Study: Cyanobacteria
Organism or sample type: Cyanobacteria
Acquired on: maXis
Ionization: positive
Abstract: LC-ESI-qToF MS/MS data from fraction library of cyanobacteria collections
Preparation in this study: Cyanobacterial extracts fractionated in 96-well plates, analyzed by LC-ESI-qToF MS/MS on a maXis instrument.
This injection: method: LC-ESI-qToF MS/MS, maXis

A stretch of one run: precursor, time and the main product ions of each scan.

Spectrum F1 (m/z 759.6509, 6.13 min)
197.1314 (16), 234.1174 (14), 257.1415 (14), 274.1418 (16), 361.2385 (16), 369.2181 (21), 424.2352 (15), 437.1602 (14), 445.3567 (15), 505.3248 (14), 632.3317 (100), 633.3300 (37), 650.3470 (17), 694.4069 (14)

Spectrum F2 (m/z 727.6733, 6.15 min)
257.1496 (39), 361.2453 (15), 387.2466 (13), 391.2402 (18), 472.2890 (14), 478.2893 (20), 479.2704 (27), 490.3026 (13), 491.2948 (37), 695.4512 (14), 723.4301 (23), 724.4326 (100), 724.5062 (22), 725.4293 (37)

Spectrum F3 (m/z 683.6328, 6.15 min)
121.1032 (39), 171.1039 (42), 185.0793 (42), 248.2193 (40), 331.1804 (46), 373.1862 (41), 409.2432 (43), 431.2480 (41), 558.2474 (40), 597.3209 (46), 603.4470 (41), 675.9799 (46), 680.4820 (41), 681.3876 (100)

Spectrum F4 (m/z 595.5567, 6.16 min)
128.1044 (42), 133.0626 (28), 201.0848 (32), 302.1458 (28), 307.2279 (34), 310.2002 (28), 312.2159 (29), 316.2029 (28), 359.2011 (28), 361.2331 (100), 363.2356 (28), 476.7081 (35), 509.2635 (42), 581.3828 (28)

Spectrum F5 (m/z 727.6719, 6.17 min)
251.1369 (47), 257.1470 (96), 263.1183 (78), 361.2300 (78), 365.2246 (100), 385.2362 (70), 386.2393 (49), 419.1889 (92), 602.3132 (53), 660.4256 (45), 666.3398 (59), 724.4370 (69), 724.5142 (65), 725.4803 (86)

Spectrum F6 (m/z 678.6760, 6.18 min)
133.0877 (80), 157.1077 (28), 217.1670 (33), 222.1479 (31), 233.1594 (32), 247.2030 (96), 351.1758 (29), 361.2324 (48), 365.2145 (46), 381.2397 (32), 576.1025 (29), 619.1302 (32), 661.4521 (100), 662.4508 (54)

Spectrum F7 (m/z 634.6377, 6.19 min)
133.0840 (38), 173.1085 (26), 186.0876 (29), 245.1128 (24), 299.1715 (26), 313.2868 (23), 315.1819 (31), 324.2140 (28), 359.2164 (38), 361.2317 (51), 464.3121 (25), 491.2944 (26), 617.4250 (100), 618.4249 (57)

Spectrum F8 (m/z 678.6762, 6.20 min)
133.0903 (52), 171.0569 (47), 175.0776 (47), 181.1240 (53), 199.1004 (49), 243.1234 (47), 248.1063 (47), 248.2082 (100), 339.2020 (45), 361.2403 (69), 363.2538 (45), 507.7970 (45), 661.4431 (98), 676.6005 (47)

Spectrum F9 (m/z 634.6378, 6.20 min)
121.0615 (47), 131.0731 (54), 133.0853 (55), 159.0817 (46), 165.0929 (52), 247.2037 (59), 291.2286 (98), 335.2572 (68), 353.2297 (53), 361.2362 (58), 497.1858 (59), 617.4250 (100), 618.4337 (50), 632.2751 (63)

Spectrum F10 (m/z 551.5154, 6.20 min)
110.9734 (43), 149.0117 (47), 179.1530 (47), 188.0668 (47), 227.2062 (50), 239.1310 (50), 243.1199 (86), 303.1345 (65), 322.8826 (52), 435.2154 (45), 452.2236 (46), 453.2249 (56), 465.1913 (100), 525.2487 (54)

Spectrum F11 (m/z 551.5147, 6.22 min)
202.1018 (54), 226.9544 (58), 283.1273 (53), 295.1345 (58), 325.1750 (56), 451.1890 (54), 465.2100 (60), 465.2397 (67), 487.0249 (75), 500.5637 (62), 507.2795 (59), 525.2522 (100), 525.2982 (54), 551.5151 (54)

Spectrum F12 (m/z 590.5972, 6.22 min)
177.1082 (45), 191.1514 (33), 247.2082 (57), 264.0961 (31), 311.2158 (33), 335.2448 (47), 416.7482 (29), 447.2669 (43), 509.2780 (33), 529.3996 (32), 573.3967 (100), 574.3994 (45), 587.2362 (37), 588.3327 (35)

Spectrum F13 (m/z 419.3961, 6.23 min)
166.0480 (84), 177.0861 (81), 183.1407 (78), 205.0858 (82), 216.1507 (72), 226.0740 (66), 233.1102 (74), 291.1234 (93), 301.1677 (71), 304.8218 (71), 353.2095 (74), 355.1921 (66), 356.2166 (100), 417.2440 (71)

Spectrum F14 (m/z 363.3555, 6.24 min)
185.0982 (12), 211.1521 (12), 213.1335 (14), 225.0937 (12), 225.1176 (15), 249.1323 (12), 250.1226 (12), 251.0833 (12), 263.1241 (12), 263.1817 (12), 280.1153 (12), 284.1628 (12), 315.2044 (22), 361.2336 (100)

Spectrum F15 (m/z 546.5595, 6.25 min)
122.0707 (37), 186.0849 (37), 199.1201 (29), 205.1228 (30), 233.1594 (29), 252.1944 (30), 291.2285 (36), 335.2657 (49), 359.1772 (46), 529.3691 (100), 530.3781 (47), 531.3719 (35), 535.7015 (34), 543.4236 (30)

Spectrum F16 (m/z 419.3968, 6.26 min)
113.0691 (71), 130.0726 (69), 162.0569 (69), 163.1200 (100), 211.0644 (71), 227.1283 (71), 251.1685 (71), 291.1349 (77), 303.1946 (78), 336.6708 (83), 381.1971 (72), 396.7011 (83), 400.0332 (69), 400.2919 (80)

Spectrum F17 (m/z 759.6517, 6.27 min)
268.0933 (5), 274.1389 (14), 275.1470 (7), 286.1050 (4), 369.2172 (5), 387.2326 (4), 478.9744 (4), 535.2770 (9), 547.2748 (3), 632.3307 (100), 633.3344 (39), 634.3345 (8), 645.3705 (3), 731.4248 (4)

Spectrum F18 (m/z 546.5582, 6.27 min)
119.0775 (13), 157.1028 (13), 177.1092 (20), 247.2064 (23), 297.1687 (12), 309.9397 (15), 341.6620 (13), 388.2036 (16), 403.2349 (13), 433.2131 (15), 465.2508 (16), 529.3722 (100), 529.4338 (12), 530.3762 (18)

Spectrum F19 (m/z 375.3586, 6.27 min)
109.0970 (63), 147.1160 (73), 149.0594 (82), 223.1308 (100), 265.2681 (58), 291.1616 (65), 315.8669 (68), 316.2490 (58), 321.2366 (56), 331.2095 (56), 337.1469 (62), 339.1546 (70), 366.2156 (70), 372.7224 (63)

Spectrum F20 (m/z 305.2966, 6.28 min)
145.0981 (18), 149.0045 (23), 149.0240 (25), 173.1238 (22), 175.1173 (20), 175.1515 (20), 224.1008 (27), 262.1274 (28), 263.0044 (20), 277.1031 (22), 285.2676 (19), 303.1186 (22), 303.1937 (100), 303.2291 (33)

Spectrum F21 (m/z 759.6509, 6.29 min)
268.0937 (6), 274.1439 (7), 286.1039 (5), 399.1894 (4), 525.2409 (3), 535.2747 (7), 536.2839 (3), 537.2786 (4), 632.3306 (100), 633.3315 (42), 634.3342 (14), 645.3688 (7), 646.3472 (6), 739.4542 (4)

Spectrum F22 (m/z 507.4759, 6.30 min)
142.0601 (56), 163.0744 (71), 164.1026 (32), 180.1026 (31), 200.1014 (31), 215.0873 (31), 223.0982 (37), 223.1398 (30), 243.1185 (41), 281.8500 (30), 380.2036 (63), 421.2163 (100), 422.2090 (36), 505.2962 (31)

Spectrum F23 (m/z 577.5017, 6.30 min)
265.1418 (38), 274.8949 (37), 293.1349 (37), 305.1730 (51), 333.1625 (97), 343.1865 (44), 403.2079 (100), 404.2099 (41), 417.2648 (60), 455.3078 (42), 475.2991 (51), 495.9182 (39), 515.3329 (96), 516.3364 (41)

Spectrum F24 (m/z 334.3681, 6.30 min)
98.0955 (40), 99.0458 (44), 147.0702 (45), 192.1099 (100), 201.1696 (40), 207.0963 (55), 221.1217 (46), 233.1157 (77), 235.1479 (39), 241.0768 (40), 319.2321 (38), 321.0620 (45), 321.1752 (39), 332.3229 (72)

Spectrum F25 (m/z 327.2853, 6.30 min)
97.0675 (64), 111.0848 (93), 121.0660 (67), 121.1054 (83), 132.1049 (83), 145.0526 (64), 187.0282 (68), 194.0705 (60), 201.0341 (100), 265.1418 (62), 285.0526 (60), 310.3112 (74), 313.1731 (72), 325.1717 (69)

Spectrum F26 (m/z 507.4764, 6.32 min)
142.0592 (19), 155.0687 (28), 171.0614 (36), 195.0004 (18), 230.0886 (17), 240.1326 (18), 243.1183 (33), 278.1810 (18), 381.1827 (42), 421.2180 (100), 422.2244 (52), 440.2287 (23), 448.2241 (31), 485.2752 (20)

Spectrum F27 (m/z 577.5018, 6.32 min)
327.1859 (18), 333.1681 (58), 375.2125 (39), 403.2077 (70), 404.2109 (25), 405.1833 (19), 415.2745 (21), 416.2779 (25), 417.2512 (22), 455.3091 (18), 465.2092 (20), 475.3039 (21), 515.3320 (100), 516.3376 (23)

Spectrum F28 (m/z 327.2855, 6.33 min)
115.0134 (50), 142.0749 (53), 173.0827 (52), 177.1615 (60), 189.1296 (45), 192.9275 (50), 227.2037 (53), 276.1503 (51), 277.2094 (47), 285.2733 (90), 286.3153 (100), 307.1614 (46), 317.1524 (44), 325.2145 (56)

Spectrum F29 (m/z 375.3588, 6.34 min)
111.0429 (34), 143.9478 (37), 185.1286 (39), 204.1187 (48), 247.1771 (54), 263.1567 (40), 279.1606 (100), 291.1537 (61), 297.2517 (39), 329.2433 (39), 337.1384 (54), 373.1604 (37), 373.2017 (56), 373.2598 (37)

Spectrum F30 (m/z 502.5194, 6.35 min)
114.9197 (15), 142.0561 (15), 155.0697 (17), 291.2349 (19), 293.2174 (15), 359.2093 (50), 360.2089 (26), 374.2673 (35), 381.1826 (16), 421.2158 (19), 485.3451 (100), 486.3497 (88), 500.2710 (15), 500.3336 (58)

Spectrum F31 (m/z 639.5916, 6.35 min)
122.0667 (36), 145.1080 (41), 244.1239 (35), 249.0765 (38), 315.1043 (36), 327.1912 (81), 339.1796 (47), 371.2294 (41), 489.1892 (37), 532.4703 (35), 565.2808 (42), 575.3821 (71), 637.3207 (37), 637.3900 (100)

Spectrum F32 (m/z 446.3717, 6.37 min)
142.0869 (77), 145.0600 (74), 165.1267 (73), 189.0778 (68), 201.0651 (73), 269.2830 (71), 287.1635 (81), 308.9953 (73), 345.7798 (68), 365.1434 (68), 386.2498 (100), 407.9290 (79), 439.2110 (73), 444.2998 (74)

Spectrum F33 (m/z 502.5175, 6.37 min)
121.0656 (43), 167.1091 (36), 186.0827 (23), 317.1562 (26), 339.1847 (23), 359.2090 (43), 360.2109 (30), 374.2633 (40), 437.1617 (23), 452.1869 (22), 453.2168 (24), 485.3446 (100), 486.3493 (72), 500.3322 (40)

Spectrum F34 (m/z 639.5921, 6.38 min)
200.9612 (63), 233.0872 (58), 285.2447 (72), 301.1340 (64), 315.1749 (60), 328.0564 (57), 361.1997 (94), 424.1793 (63), 446.2495 (59), 519.2017 (71), 529.8288 (62), 536.2543 (59), 566.2272 (64), 637.3960 (100)

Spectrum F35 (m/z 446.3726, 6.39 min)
166.0919 (100), 205.1174 (91), 253.2260 (74), 260.2047 (83), 261.1460 (80), 303.1778 (81), 312.2950 (76), 325.6601 (76), 341.1660 (78), 356.1458 (87), 377.2569 (89), 385.2410 (78), 429.2344 (85), 431.8644 (80)

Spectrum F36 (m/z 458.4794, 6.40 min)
128.0587 (16), 130.0502 (17), 165.1261 (20), 194.1150 (28), 201.0963 (16), 315.1767 (100), 396.2525 (25), 400.9953 (18), 405.2883 (19), 406.2543 (25), 419.1884 (25), 441.3191 (87), 442.3186 (59), 456.2787 (36)

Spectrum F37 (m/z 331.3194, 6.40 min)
131.0829 (88), 145.0455 (72), 149.1019 (84), 159.1146 (72), 164.0721 (82), 175.1131 (82), 194.0817 (90), 214.9183 (81), 215.1108 (100), 221.0257 (77), 235.1420 (81), 249.1138 (90), 255.0390 (79), 294.0728 (79)

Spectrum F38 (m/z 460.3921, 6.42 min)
165.0956 (27), 190.0621 (25), 199.0980 (27), 200.9889 (26), 217.1578 (28), 315.1771 (100), 319.0080 (27), 337.1616 (41), 377.1924 (39), 388.2014 (25), 397.2008 (25), 403.1037 (26), 441.2389 (28), 441.3313 (52)

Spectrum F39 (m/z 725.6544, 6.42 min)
274.2189 (16), 375.2469 (59), 376.2484 (22), 501.2898 (23), 513.2985 (20), 559.3624 (21), 598.3450 (47), 599.3486 (38), 612.3671 (23), 661.4270 (29), 662.4302 (26), 688.8449 (16), 722.5263 (17), 723.4267 (100)

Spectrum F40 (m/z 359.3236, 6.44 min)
159.1190 (29), 189.0871 (41), 193.1175 (34), 229.0833 (40), 249.1443 (29), 251.0702 (31), 259.1302 (32), 271.1280 (88), 271.1591 (32), 272.1285 (34), 308.6755 (36), 321.2130 (37), 341.2046 (31), 357.1982 (100)

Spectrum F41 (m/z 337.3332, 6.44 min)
150.9193 (9), 155.1036 (10), 156.0889 (10), 159.0512 (10), 169.1241 (9), 207.0974 (100), 208.1059 (14), 223.1322 (13), 224.1300 (10), 273.1809 (13), 291.1947 (83), 292.2009 (16), 319.2279 (19), 335.2513 (10)

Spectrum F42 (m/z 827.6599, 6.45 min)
182.9411 (3), 314.2873 (3), 413.2046 (3), 445.1544 (3), 611.3359 (4), 632.3339 (20), 633.3303 (5), 709.2444 (3), 737.4468 (4), 738.2244 (3), 759.4288 (100), 760.4330 (49), 761.4320 (16), 762.4308 (6)

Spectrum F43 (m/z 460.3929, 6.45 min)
125.0920 (77), 148.0801 (68), 165.0901 (65), 212.0682 (67), 226.9539 (64), 229.0330 (80), 306.1183 (67), 316.1809 (68), 388.1956 (71), 388.7036 (93), 409.7052 (77), 412.1899 (64), 433.2077 (68), 441.3157 (100)

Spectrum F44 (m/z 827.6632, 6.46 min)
114.0947 (2), 155.1154 (2), 274.1463 (2), 632.3312 (22), 633.3403 (5), 735.2371 (2), 754.7761 (2), 759.4313 (100), 759.5532 (2), 760.4332 (54), 761.4359 (13), 762.4418 (2), 824.4156 (2), 825.5586 (2)

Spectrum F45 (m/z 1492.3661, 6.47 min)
737.4492 (12), 738.4526 (5), 754.4755 (2), 759.4328 (100), 760.4359 (37), 761.4381 (7)

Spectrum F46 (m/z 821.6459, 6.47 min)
256.0660 (10), 357.1880 (11), 403.1869 (13), 411.1584 (10), 632.3331 (18), 651.3331 (9), 667.3043 (25), 668.3206 (17), 737.4462 (9), 759.4338 (100), 760.4471 (12), 775.3963 (29), 775.4983 (9), 776.3939 (10)

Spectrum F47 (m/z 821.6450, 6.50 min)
325.1832 (8), 385.1792 (11), 403.1888 (20), 421.2088 (8), 429.1791 (11), 447.1736 (8), 632.3304 (10), 652.3124 (10), 667.3035 (22), 668.3109 (12), 759.4273 (100), 775.3995 (32), 776.4017 (15), 777.3994 (10)

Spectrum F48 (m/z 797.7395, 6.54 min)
97.0294 (63), 105.0728 (76), 211.1437 (100), 271.0823 (62), 279.2002 (69), 333.1829 (57), 351.2102 (95), 445.3074 (80), 455.2211 (67), 469.2803 (65), 482.3367 (64), 736.4968 (69), 794.4510 (79), 795.4955 (58)

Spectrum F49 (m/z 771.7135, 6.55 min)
100.1132 (25), 138.0655 (26), 174.0642 (23), 285.2409 (37), 286.2597 (29), 302.8875 (22), 332.2106 (23), 371.1680 (23), 387.1731 (24), 538.7182 (23), 576.4326 (23), 648.3089 (100), 649.3057 (24), 753.5123 (23)

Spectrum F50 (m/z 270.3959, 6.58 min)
125.1024 (80), 139.0727 (89), 158.9600 (64), 161.1375 (78), 163.1060 (82), 171.0764 (82), 174.9104 (69), 178.0799 (71), 183.9588 (84), 216.1870 (75), 219.2050 (100), 253.1412 (82)

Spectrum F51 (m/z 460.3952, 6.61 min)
123.1118 (100), 134.0940 (66), 146.0956 (71), 207.1380 (76), 212.9952 (68), 232.1468 (65), 243.9440 (74), 279.2079 (78), 283.2622 (65), 315.1749 (91), 382.9014 (94), 416.0951 (72), 431.2980 (69), 458.3423 (68)

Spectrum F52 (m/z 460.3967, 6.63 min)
128.0373 (71), 132.9927 (68), 140.0789 (68), 156.0757 (72), 167.9857 (68), 215.0871 (69), 228.0933 (71), 232.0894 (87), 264.9550 (68), 315.1945 (75), 316.2288 (74), 422.6927 (84), 427.3528 (97), 457.2783 (100)

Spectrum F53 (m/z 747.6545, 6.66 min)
187.1655 (46), 313.2213 (52), 351.2629 (42), 389.2373 (48), 407.2300 (48), 514.1986 (42), 523.2788 (45), 533.2780 (53), 620.3224 (100), 621.3380 (88), 634.3500 (72), 693.3330 (48), 743.5014 (58), 743.9138 (47)

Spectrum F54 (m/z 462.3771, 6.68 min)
97.1019 (9), 156.0854 (8), 161.0591 (8), 177.0908 (9), 199.0947 (8), 221.2246 (8), 264.2134 (8), 302.2088 (8), 373.2213 (8), 397.1773 (9), 424.6868 (8), 439.2101 (10), 441.2002 (8), 460.2592 (100)

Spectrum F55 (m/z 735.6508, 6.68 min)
143.0832 (20), 226.9464 (28), 228.1050 (18), 229.1110 (19), 334.2734 (19), 369.2227 (18), 402.2193 (19), 489.3463 (19), 513.2867 (19), 608.3304 (100), 609.3301 (79), 610.3447 (30), 621.3522 (24), 725.0978 (21)

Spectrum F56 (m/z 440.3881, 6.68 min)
148.0751 (18), 149.0614 (8), 166.0876 (11), 167.0249 (14), 185.0334 (20), 185.0560 (26), 246.1741 (9), 359.2143 (9), 360.2243 (13), 372.2482 (18), 373.1329 (9), 408.2281 (100), 409.2356 (13), 410.2234 (33)

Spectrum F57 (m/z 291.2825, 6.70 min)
100.1230 (44), 135.1189 (38), 140.1022 (70), 142.1232 (52), 147.0832 (43), 149.0231 (41), 152.1136 (40), 160.1329 (100), 161.0972 (44), 169.0833 (42), 197.1521 (39), 287.8754 (44), 289.1326 (48), 289.2917 (42)

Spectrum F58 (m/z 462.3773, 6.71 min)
131.0856 (68), 133.0866 (54), 169.0833 (57), 178.0638 (65), 181.0180 (56), 198.1059 (66), 201.1873 (48), 336.1823 (57), 356.2209 (59), 377.1988 (49), 422.1868 (74), 436.2001 (55), 459.3242 (56), 460.2534 (100)

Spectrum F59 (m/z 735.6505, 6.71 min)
246.1085 (8), 250.1390 (13), 268.0973 (12), 345.2137 (9), 346.2161 (8), 396.2495 (9), 402.2246 (11), 404.2287 (9), 576.4604 (9), 608.3307 (100), 609.3334 (34), 610.3289 (18), 621.3586 (12), 622.3718 (10)

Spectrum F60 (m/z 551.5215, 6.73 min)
148.9058 (28), 164.1033 (31), 184.0744 (36), 245.1197 (29), 319.1890 (100), 320.1867 (35), 363.2492 (54), 416.2525 (33), 465.2426 (33), 482.2758 (29), 489.3568 (98), 507.3601 (48), 518.4924 (29), 537.3183 (31)
